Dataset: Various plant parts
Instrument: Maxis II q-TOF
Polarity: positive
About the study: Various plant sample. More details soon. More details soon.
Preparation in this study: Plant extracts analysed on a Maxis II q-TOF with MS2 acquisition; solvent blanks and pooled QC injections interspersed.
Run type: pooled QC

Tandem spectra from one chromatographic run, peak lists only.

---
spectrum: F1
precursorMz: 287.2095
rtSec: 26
masses: [128.120, 158.120, 159.123, 160.100, 160.135, 161.102]
heights: [20, 6, 7, 100, 10, 9]

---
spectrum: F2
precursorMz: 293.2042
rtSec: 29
masses: [111.044, 112.039, 128.119, 129.122, 149.097, 199.062, 206.156, 217.072, 259.083, 277.229]
heights: [5, 11, 100, 28, 4, 10, 12, 5, 13, 9]

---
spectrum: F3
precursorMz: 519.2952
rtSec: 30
masses: [128.120, 129.121, 231.125, 299.202, 397.168, 501.179, 502.183, 519.295]
heights: [100, 7, 7, 15, 14, 28, 9, 10]

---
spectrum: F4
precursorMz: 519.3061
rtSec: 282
masses: [81.067, 159.130, 211.124, 261.166, 262.172, 277.158, 279.177, 280.170, 295.171, 296.177, 297.186, 321.189, 355.190, 401.210, 443.223, 461.236, 461.297, 519.306]
heights: [5, 5, 5, 56, 5, 7, 54, 8, 85, 8, 10, 14, 14, 8, 15, 43, 5, 100]

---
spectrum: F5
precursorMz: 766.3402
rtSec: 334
masses: [105.033, 106.030, 124.040, 125.045, 267.177, 277.158, 295.171, 296.176, 313.183, 418.201, 436.214, 506.256, 524.264, 584.286, 706.322, 707.326, 764.309, 766.336]
heights: [37, 36, 100, 21, 35, 27, 69, 19, 39, 36, 48, 16, 28, 32, 39, 16, 34, 23]

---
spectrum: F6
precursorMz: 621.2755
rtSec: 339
masses: [124.041, 263.146, 293.156, 335.162, 353.173, 354.175, 413.194, 414.194, 561.246, 562.247]
heights: [10, 12, 10, 16, 52, 8, 100, 25, 33, 13]

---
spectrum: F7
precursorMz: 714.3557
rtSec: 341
masses: [80.949, 85.066, 106.029, 124.038, 175.047, 199.111, 293.151, 297.186, 420.212, 495.236, 554.275, 596.284, 600.278, 635.758, 647.258, 656.310, 657.313, 714.356]
heights: [6, 7, 12, 24, 6, 6, 8, 6, 15, 17, 11, 10, 6, 6, 6, 73, 26, 100]

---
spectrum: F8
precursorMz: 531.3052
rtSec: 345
masses: [83.051, 189.130, 233.134, 253.156, 265.159, 267.178, 275.152, 283.171, 293.159, 295.172, 309.148, 311.168, 312.167, 353.173, 371.194, 390.201, 473.195, 531.301]
heights: [21, 15, 15, 13, 30, 20, 21, 31, 93, 74, 13, 100, 30, 15, 15, 57, 17, 85]

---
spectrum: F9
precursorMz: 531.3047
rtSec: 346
masses: [83.049, 137.095, 201.096, 247.151, 251.145, 265.163, 267.178, 275.132, 283.179, 293.153, 295.169, 311.165, 312.168, 353.177, 389.197, 390.201, 473.186, 531.305]
heights: [13, 8, 8, 14, 8, 27, 9, 8, 12, 45, 46, 100, 25, 10, 16, 25, 8, 30]

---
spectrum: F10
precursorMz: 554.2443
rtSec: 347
masses: [333.148, 365.177, 393.168, 394.174, 453.190, 454.192, 455.199, 554.246]
heights: [9, 6, 64, 13, 100, 27, 5, 58]

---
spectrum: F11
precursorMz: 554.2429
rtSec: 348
masses: [333.149, 365.173, 393.170, 394.172, 453.190, 454.194, 455.200, 554.244]
heights: [9, 8, 72, 18, 100, 29, 6, 60]

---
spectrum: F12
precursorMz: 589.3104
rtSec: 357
masses: [83.050, 95.050, 151.001, 153.094, 158.004, 160.000, 161.099, 227.117, 281.157, 295.168, 309.159, 311.167, 331.191, 353.122, 397.085, 490.779, 511.272, 589.315]
heights: [14, 14, 13, 13, 25, 19, 14, 18, 37, 21, 24, 26, 16, 14, 14, 13, 14, 100]

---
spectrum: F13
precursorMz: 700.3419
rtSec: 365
masses: [124.039, 223.151, 251.182, 279.176, 280.180, 295.170, 297.186, 339.192, 399.218, 402.213, 418.209, 420.220, 480.246, 522.249, 641.273, 642.294, 643.293, 644.288]
heights: [53, 6, 12, 43, 10, 10, 17, 11, 9, 16, 8, 11, 6, 19, 8, 100, 50, 10]

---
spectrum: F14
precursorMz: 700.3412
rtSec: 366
masses: [106.031, 124.040, 251.183, 279.178, 280.180, 297.188, 339.195, 357.208, 399.216, 402.205, 420.215, 522.247, 540.259, 582.269, 642.288, 643.294, 644.291, 700.341]
heights: [5, 31, 12, 33, 8, 20, 11, 5, 13, 5, 8, 11, 4, 5, 100, 38, 10, 5]

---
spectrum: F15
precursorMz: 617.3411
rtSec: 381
masses: [83.049, 105.034, 121.101, 124.040, 175.077, 265.160, 275.146, 279.180, 293.156, 294.159, 295.173, 297.188, 311.166, 313.180, 381.207, 393.206, 495.237, 496.239]
heights: [14, 27, 8, 100, 5, 6, 9, 8, 82, 10, 11, 18, 9, 21, 6, 10, 51, 14]

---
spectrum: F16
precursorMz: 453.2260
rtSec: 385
masses: [83.049, 247.151, 265.160, 275.144, 293.155, 294.159, 295.170, 311.171, 365.209, 393.209, 395.225]
heights: [19, 7, 10, 10, 100, 22, 9, 5, 4, 4, 5]

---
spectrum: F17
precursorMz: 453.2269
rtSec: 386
masses: [83.048, 247.150, 265.161, 275.142, 293.155, 294.155, 295.166, 353.182, 375.197]
heights: [18, 7, 12, 11, 100, 25, 7, 5, 6]

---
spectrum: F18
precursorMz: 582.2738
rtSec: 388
masses: [193.085, 293.155, 294.159, 311.165, 333.147, 393.168, 411.179, 412.182, 421.197, 433.198, 434.201, 481.219, 482.223, 483.228, 493.219, 494.224, 523.230, 582.275]
heights: [42, 7, 4, 7, 7, 17, 49, 10, 5, 18, 6, 100, 32, 5, 21, 8, 6, 49]

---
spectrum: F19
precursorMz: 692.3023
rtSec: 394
masses: [71.048, 105.069, 106.028, 124.040, 133.105, 171.122, 173.109, 195.119, 211.147, 211.152, 251.180, 279.179, 297.192, 556.261, 632.297, 633.289, 672.330, 692.304]
heights: [1, 1, 1, 4, 1, 1, 1, 1, 1, 1, 1, 1, 1, 1, 1, 1, 1, 100]

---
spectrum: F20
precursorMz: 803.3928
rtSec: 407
masses: [105.032, 106.029, 124.041, 242.287, 249.165, 277.150, 277.173, 295.169, 313.178, 400.187, 417.207, 418.196, 436.211, 478.226, 496.228, 566.278, 660.282, 748.332]
heights: [42, 23, 69, 69, 24, 26, 34, 100, 32, 35, 23, 81, 43, 32, 31, 41, 67, 47]

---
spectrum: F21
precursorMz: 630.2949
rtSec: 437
masses: [509.251, 510.252, 569.272, 570.275, 571.278, 630.298]
heights: [44, 13, 100, 32, 7, 21]

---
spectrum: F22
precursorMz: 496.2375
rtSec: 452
masses: [335.162, 336.166, 395.184, 396.188, 435.212, 496.237]
heights: [38, 8, 92, 23, 12, 100]

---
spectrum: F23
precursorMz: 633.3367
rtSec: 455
masses: [83.049, 105.034, 161.100, 255.139, 267.174, 269.194, 270.195, 279.177, 280.179, 295.173, 297.187, 298.188, 313.183, 315.194, 316.197, 420.223, 515.263, 596.294]
heights: [30, 84, 28, 30, 25, 35, 33, 32, 40, 46, 100, 86, 36, 29, 38, 26, 72, 25]

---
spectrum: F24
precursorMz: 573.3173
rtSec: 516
masses: [83.050, 105.033, 211.113, 219.121, 235.151, 267.170, 277.164, 285.187, 295.168, 311.164, 313.182, 314.192, 337.180, 355.187, 453.232, 454.228, 455.235, 573.315]
heights: [18, 20, 11, 11, 11, 26, 33, 15, 67, 11, 61, 16, 11, 30, 20, 10, 20, 100]

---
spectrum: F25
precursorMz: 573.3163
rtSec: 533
masses: [83.050, 123.078, 145.073, 173.065, 249.129, 265.154, 267.177, 293.154, 294.153, 295.170, 311.163, 313.175, 313.205, 325.179, 330.991, 337.191, 355.185, 573.313]
heights: [8, 11, 15, 14, 9, 9, 17, 27, 12, 100, 22, 10, 9, 10, 9, 10, 12, 47]

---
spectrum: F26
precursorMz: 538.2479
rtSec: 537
masses: [225.130, 267.175, 295.171, 327.194, 335.164, 349.179, 357.192, 377.173, 378.172, 395.181, 437.193, 438.197, 477.224, 478.229, 538.247]
heights: [4, 10, 12, 5, 5, 11, 6, 35, 7, 6, 100, 24, 38, 9, 59]

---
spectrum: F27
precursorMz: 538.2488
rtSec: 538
masses: [267.175, 295.169, 349.178, 357.189, 377.171, 378.176, 395.182, 437.194, 438.196, 439.199, 477.223, 478.226, 538.247]
heights: [8, 9, 9, 5, 27, 5, 5, 100, 29, 5, 25, 9, 55]

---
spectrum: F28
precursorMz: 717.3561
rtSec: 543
masses: [105.034, 120.045, 124.040, 237.171, 251.182, 257.093, 269.191, 279.174, 297.185, 339.197, 357.204, 399.217, 413.233, 417.228, 418.233, 420.222, 536.268, 657.325]
heights: [10, 13, 31, 9, 16, 10, 9, 43, 34, 14, 21, 8, 14, 100, 13, 8, 9, 8]

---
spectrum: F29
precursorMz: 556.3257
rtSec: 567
masses: [107.049, 149.098, 225.128, 227.109, 237.130, 239.107, 239.146, 239.181, 253.124, 267.177, 268.181, 277.160, 295.171, 296.173, 313.180, 314.185, 355.189, 373.206]
heights: [17, 24, 11, 18, 6, 7, 5, 8, 8, 69, 12, 19, 100, 24, 37, 11, 9, 6]

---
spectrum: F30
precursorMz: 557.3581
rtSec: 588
masses: [151.115, 209.115, 211.110, 225.128, 227.109, 237.130, 239.181, 249.164, 253.127, 267.175, 268.179, 277.161, 295.171, 296.175, 313.181, 314.183, 355.193, 373.201]
heights: [20, 5, 5, 8, 11, 7, 9, 9, 8, 57, 13, 15, 100, 17, 40, 8, 7, 6]

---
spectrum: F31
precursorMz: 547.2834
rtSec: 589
masses: [191.108, 211.116, 263.144, 281.154, 313.184, 314.195, 323.161, 335.163, 363.195, 378.170, 379.168, 380.168, 381.173, 435.220, 451.251, 452.246, 545.281, 547.284]
heights: [2, 5, 13, 9, 4, 2, 4, 5, 7, 14, 51, 10, 4, 3, 4, 3, 2, 100]

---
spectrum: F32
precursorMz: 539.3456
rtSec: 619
masses: [83.052, 90.977, 105.032, 145.101, 147.084, 172.092, 191.020, 209.135, 210.101, 254.126, 255.216, 267.176, 278.172, 279.218, 295.172, 313.180, 314.185, 481.356]
heights: [15, 11, 17, 11, 11, 12, 12, 11, 15, 12, 12, 28, 21, 12, 35, 100, 47, 68]

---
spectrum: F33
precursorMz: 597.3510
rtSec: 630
masses: [107.050, 149.102, 159.078, 197.133, 237.165, 247.146, 265.158, 266.163, 275.142, 283.174, 293.153, 295.167, 311.159, 312.167, 313.151, 313.165, 330.183, 413.232]
heights: [38, 22, 22, 22, 32, 45, 42, 20, 21, 34, 100, 29, 43, 40, 23, 26, 26, 20]

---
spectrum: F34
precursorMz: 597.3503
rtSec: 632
masses: [107.048, 108.055, 123.081, 143.086, 147.083, 149.101, 223.144, 237.170, 247.150, 265.161, 275.144, 283.170, 293.156, 294.158, 311.166, 312.164, 399.221, 459.237]
heights: [81, 26, 20, 23, 19, 34, 19, 34, 24, 39, 23, 33, 62, 30, 100, 45, 68, 44]

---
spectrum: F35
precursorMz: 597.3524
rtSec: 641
masses: [83.055, 148.075, 159.087, 199.121, 207.120, 237.166, 265.161, 275.140, 291.123, 293.154, 295.169, 297.188, 311.170, 312.170, 313.180, 339.198, 399.210, 459.233]
heights: [23, 25, 23, 44, 27, 24, 30, 36, 23, 34, 100, 42, 76, 36, 60, 26, 57, 42]

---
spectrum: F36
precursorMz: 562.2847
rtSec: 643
masses: [307.169, 335.164, 336.169, 395.184, 396.187, 501.263, 502.266, 562.286]
heights: [5, 62, 15, 100, 21, 16, 5, 56]

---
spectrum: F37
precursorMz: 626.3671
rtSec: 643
masses: [88.076, 107.049, 149.099, 161.099, 173.099, 237.171, 247.152, 265.157, 267.173, 275.145, 283.176, 293.158, 295.171, 311.166, 312.167, 313.182, 314.189, 551.302]
heights: [100, 11, 25, 5, 5, 6, 10, 11, 6, 9, 9, 22, 16, 45, 6, 45, 13, 6]

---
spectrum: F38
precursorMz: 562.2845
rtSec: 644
masses: [307.173, 335.164, 336.167, 395.184, 396.189, 501.264, 502.268, 562.287]
heights: [4, 52, 11, 100, 24, 17, 5, 73]

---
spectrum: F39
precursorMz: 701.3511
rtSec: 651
masses: [134.061, 135.064, 253.102, 271.109, 272.111, 295.172, 313.180, 643.300, 644.304]
heights: [70, 7, 5, 100, 19, 6, 25, 40, 18]

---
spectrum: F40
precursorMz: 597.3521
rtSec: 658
masses: [107.049, 107.085, 149.095, 189.094, 191.146, 192.149, 239.113, 267.176, 271.134, 277.159, 295.170, 296.177, 311.164, 313.183, 314.188, 337.179, 355.191, 373.201]
heights: [29, 7, 6, 9, 44, 7, 6, 10, 7, 11, 100, 22, 8, 89, 17, 9, 11, 36]

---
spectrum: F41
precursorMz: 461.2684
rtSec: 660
masses: [107.049, 125.133, 147.120, 149.098, 150.101, 161.131, 165.128, 175.152, 191.145, 271.242, 395.362, 413.376, 414.380, 423.362, 424.368, 441.373, 442.381, 461.272]
heights: [36, 6, 17, 100, 13, 7, 13, 5, 10, 5, 5, 14, 7, 13, 4, 16, 8, 9]

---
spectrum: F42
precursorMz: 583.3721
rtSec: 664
masses: [107.051, 177.128, 199.113, 211.113, 225.131, 227.107, 239.144, 239.180, 249.164, 253.121, 267.177, 268.179, 277.162, 285.188, 295.170, 296.174, 313.182, 314.185]
heights: [7, 22, 7, 6, 10, 12, 7, 11, 8, 8, 70, 11, 17, 8, 100, 19, 63, 11]

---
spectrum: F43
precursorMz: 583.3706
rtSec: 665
masses: [171.115, 175.080, 177.129, 211.113, 225.133, 227.105, 239.108, 239.182, 249.163, 253.119, 267.176, 268.179, 271.138, 277.159, 295.172, 296.176, 313.181, 314.185]
heights: [8, 9, 32, 10, 13, 15, 10, 12, 8, 8, 67, 14, 9, 14, 100, 16, 72, 9]

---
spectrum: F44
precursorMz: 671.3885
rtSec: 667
masses: [102.090, 150.135, 211.110, 213.129, 235.161, 255.173, 277.163, 279.185, 283.171, 297.184, 311.164, 335.158, 395.176, 547.292, 547.314, 595.293, 615.327, 671.388]
heights: [29, 11, 20, 13, 13, 15, 20, 20, 17, 39, 15, 12, 19, 24, 26, 11, 16, 100]

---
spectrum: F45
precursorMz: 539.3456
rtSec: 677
masses: [107.048, 109.100, 115.054, 149.099, 195.120, 197.097, 209.098, 209.135, 237.129, 251.182, 269.189, 279.177, 280.176, 295.174, 297.188, 313.179, 339.189, 523.305]
heights: [13, 5, 11, 12, 6, 9, 5, 8, 21, 10, 13, 100, 15, 5, 25, 17, 5, 7]

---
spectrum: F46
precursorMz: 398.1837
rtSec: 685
masses: [134.062, 135.064, 136.041, 251.084, 255.076, 267.178, 269.094, 270.096, 273.089, 295.170, 296.176, 313.178]
heights: [68, 8, 22, 9, 5, 4, 100, 23, 12, 17, 5, 10]

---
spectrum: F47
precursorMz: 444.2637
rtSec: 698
masses: [103.076, 104.080, 147.103, 207.089, 239.096, 295.140, 296.141, 337.188, 338.190, 339.181, 355.197, 444.262]
heights: [70, 5, 64, 8, 6, 39, 10, 100, 23, 10, 8, 32]

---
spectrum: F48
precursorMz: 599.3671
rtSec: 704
masses: [107.053, 161.092, 177.122, 199.115, 227.109, 250.176, 253.124, 267.142, 277.156, 279.156, 283.173, 293.152, 295.172, 311.167, 312.168, 313.174, 314.177, 330.177]
heights: [44, 23, 19, 15, 26, 16, 36, 17, 33, 13, 16, 15, 48, 100, 35, 53, 17, 13]

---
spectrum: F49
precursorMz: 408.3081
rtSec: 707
masses: [81.020, 94.026, 164.105, 178.123, 192.141, 206.152, 220.166, 221.177, 222.180, 236.163, 237.167, 248.168, 250.180, 250.221, 251.181, 266.173, 362.305, 406.291]
heights: [13, 15, 8, 11, 10, 8, 8, 48, 15, 33, 9, 9, 100, 8, 14, 37, 13, 9]

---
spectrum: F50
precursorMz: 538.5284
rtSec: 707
masses: [123.094, 151.121, 212.203, 213.203, 235.117, 253.115, 267.175, 277.159, 285.183, 295.168, 313.181, 495.342, 497.356, 538.529]
heights: [1, 2, 7, 2, 1, 1, 1, 1, 1, 7, 32, 3, 3, 100]

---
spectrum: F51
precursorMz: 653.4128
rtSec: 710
masses: [88.074, 107.051, 149.094, 161.098, 189.094, 201.092, 247.152, 251.148, 265.159, 275.149, 283.169, 293.158, 294.160, 311.165, 313.183, 314.186, 329.176, 578.319]
heights: [29, 14, 26, 19, 15, 8, 8, 13, 22, 21, 17, 47, 11, 100, 21, 9, 9, 10]

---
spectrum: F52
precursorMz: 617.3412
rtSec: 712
masses: [295.173, 313.181, 335.163, 336.170, 353.175, 423.214, 424.215, 617.342]
heights: [11, 5, 54, 9, 5, 87, 26, 100]

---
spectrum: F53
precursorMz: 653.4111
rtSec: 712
masses: [83.050, 88.075, 107.053, 145.102, 149.096, 161.096, 227.106, 247.152, 265.160, 275.144, 283.169, 293.155, 294.165, 311.165, 313.176, 371.182, 483.227, 577.322]
heights: [10, 11, 23, 7, 11, 11, 7, 7, 14, 21, 16, 46, 8, 100, 7, 9, 8, 7]

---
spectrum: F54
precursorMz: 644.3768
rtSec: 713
masses: [151.113, 161.098, 233.135, 237.164, 247.150, 251.145, 265.161, 275.145, 283.170, 293.155, 294.158, 311.165, 312.168, 353.174, 399.216, 567.328]
heights: [16, 5, 4, 5, 9, 5, 20, 11, 12, 38, 8, 100, 24, 4, 7, 4]

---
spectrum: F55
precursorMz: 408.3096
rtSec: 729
masses: [81.019, 94.025, 122.055, 164.106, 178.124, 191.178, 192.138, 206.152, 220.168, 221.177, 222.179, 236.164, 248.163, 250.180, 251.180, 266.174, 362.299, 363.302]
heights: [17, 13, 4, 21, 7, 5, 8, 17, 5, 56, 5, 42, 5, 100, 16, 25, 10, 7]

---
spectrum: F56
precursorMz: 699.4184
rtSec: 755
masses: [95.082, 107.050, 121.102, 144.095, 149.104, 171.093, 180.856, 185.097, 247.147, 265.160, 275.154, 277.151, 293.153, 311.164, 312.169, 531.200, 589.333, 699.422]
heights: [6, 8, 5, 5, 11, 10, 5, 5, 6, 10, 9, 6, 13, 19, 9, 7, 6, 100]

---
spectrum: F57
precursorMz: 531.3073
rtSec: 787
masses: [88.076, 217.121, 337.178, 338.183, 339.183, 531.307]
heights: [4, 4, 68, 16, 3, 100]

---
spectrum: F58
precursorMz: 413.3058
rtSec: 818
masses: [109.102, 110.105, 149.136, 219.177, 220.180, 413.308]
heights: [100, 10, 9, 76, 14, 4]

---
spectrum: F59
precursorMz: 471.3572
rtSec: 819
masses: [81.069, 108.069, 127.114, 131.048, 135.120, 145.069, 173.099, 177.165, 241.125, 277.251, 364.025, 413.275, 424.831, 453.466, 455.372, 469.350, 469.383, 471.357]
heights: [29, 18, 18, 18, 21, 22, 100, 19, 15, 13, 14, 13, 17, 14, 22, 14, 14, 96]

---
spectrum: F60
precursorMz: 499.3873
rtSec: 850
masses: [121.101, 163.078, 163.088, 163.150, 175.152, 191.181, 218.199, 423.359, 425.339, 425.367, 425.380, 441.378, 463.358, 465.368, 465.422, 466.386, 497.388, 499.391]
heights: [6, 9, 9, 9, 7, 8, 6, 13, 11, 8, 8, 6, 11, 100, 10, 10, 12, 8]

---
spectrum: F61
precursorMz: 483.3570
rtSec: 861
masses: [109.101, 121.104, 149.132, 155.098, 163.081, 165.094, 189.169, 191.185, 203.183, 205.121, 217.195, 221.197, 423.322, 425.300, 425.380, 437.345, 465.377, 483.356]
heights: [9, 6, 8, 4, 5, 9, 5, 7, 6, 5, 4, 5, 10, 22, 24, 4, 7, 100]

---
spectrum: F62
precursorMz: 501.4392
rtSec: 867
masses: [88.073, 113.097, 121.097, 135.122, 150.136, 165.092, 226.954, 231.143, 254.165, 305.217, 415.216, 423.320, 424.324, 425.341, 425.377, 441.371, 465.369, 483.450]
heights: [18, 22, 15, 19, 19, 29, 17, 12, 14, 12, 14, 100, 38, 17, 36, 30, 22, 14]

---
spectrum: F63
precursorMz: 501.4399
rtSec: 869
masses: [80.947, 89.055, 99.040, 165.094, 177.119, 177.170, 191.177, 204.165, 225.135, 274.188, 367.824, 408.365, 423.319, 423.372, 424.325, 425.367, 443.386, 499.383]
heights: [21, 20, 18, 60, 24, 18, 18, 21, 20, 20, 22, 36, 100, 69, 25, 40, 26, 24]

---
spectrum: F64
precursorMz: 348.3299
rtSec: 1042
masses: [94.035, 95.089, 99.121, 107.049, 107.091, 125.100, 153.090, 232.844, 233.758, 239.238, 239.263, 240.246, 289.095, 313.277, 314.277, 330.322, 331.276, 331.332]
heights: [19, 33, 14, 34, 20, 23, 19, 12, 13, 81, 24, 19, 12, 100, 28, 27, 29, 38]

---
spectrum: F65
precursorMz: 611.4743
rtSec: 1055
masses: [145.031, 147.119, 177.056, 178.058, 217.199, 433.298, 434.298]
heights: [10, 6, 100, 14, 4, 12, 4]

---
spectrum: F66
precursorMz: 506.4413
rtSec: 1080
masses: [109.103, 175.149, 189.166, 393.352, 395.366, 396.368, 471.404, 475.400, 489.414, 490.418, 491.422]
heights: [4, 5, 5, 9, 11, 5, 7, 5, 100, 39, 12]

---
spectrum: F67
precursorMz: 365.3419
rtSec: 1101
masses: [95.086, 123.082, 141.093, 142.096]
heights: [43, 14, 100, 7]

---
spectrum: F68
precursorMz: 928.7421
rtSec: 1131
masses: [730.671, 731.676, 748.681, 749.687, 750.690, 910.736, 911.739]
heights: [16, 9, 100, 49, 10, 9, 5]

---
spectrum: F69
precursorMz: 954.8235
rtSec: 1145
masses: [137.134, 191.182, 205.198, 219.213, 409.385, 410.389, 469.406, 470.409, 486.431, 487.434]
heights: [5, 18, 5, 17, 100, 33, 39, 13, 17, 6]

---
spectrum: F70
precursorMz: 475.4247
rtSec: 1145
masses: [82.074, 97.103, 103.953, 119.085, 121.105, 125.131, 137.010, 140.154, 169.124, 171.018, 192.181, 203.176, 221.147, 233.221, 354.390, 367.188, 391.311, 473.417]
heights: [57, 53, 57, 56, 86, 100, 94, 49, 49, 63, 91, 59, 56, 59, 75, 50, 50, 63]

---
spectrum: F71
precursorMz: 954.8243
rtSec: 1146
masses: [137.134, 191.182, 205.198, 219.214, 259.245, 409.386, 410.388, 469.406, 470.409, 486.432, 487.435]
heights: [5, 17, 5, 17, 4, 100, 31, 37, 13, 17, 6]

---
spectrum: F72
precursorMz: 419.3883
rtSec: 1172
masses: [95.085, 97.101, 109.067, 111.120, 123.081, 123.119, 141.093, 142.095, 151.113, 169.124, 170.127, 405.323, 419.389]
heights: [10, 9, 4, 9, 15, 10, 67, 5, 19, 100, 12, 5, 9]

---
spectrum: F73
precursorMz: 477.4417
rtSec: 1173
masses: [81.878, 88.073, 97.101, 109.100, 121.017, 123.077, 133.093, 135.045, 141.095, 150.137, 169.133, 171.014, 269.854, 407.274, 443.388, 459.288, 460.038, 475.399]
heights: [16, 50, 16, 28, 15, 15, 17, 18, 62, 16, 31, 27, 29, 21, 16, 16, 16, 100]

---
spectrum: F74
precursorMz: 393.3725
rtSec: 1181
masses: [95.016, 95.086, 123.081, 141.093, 142.098, 357.319]
heights: [4, 26, 13, 100, 9, 13]
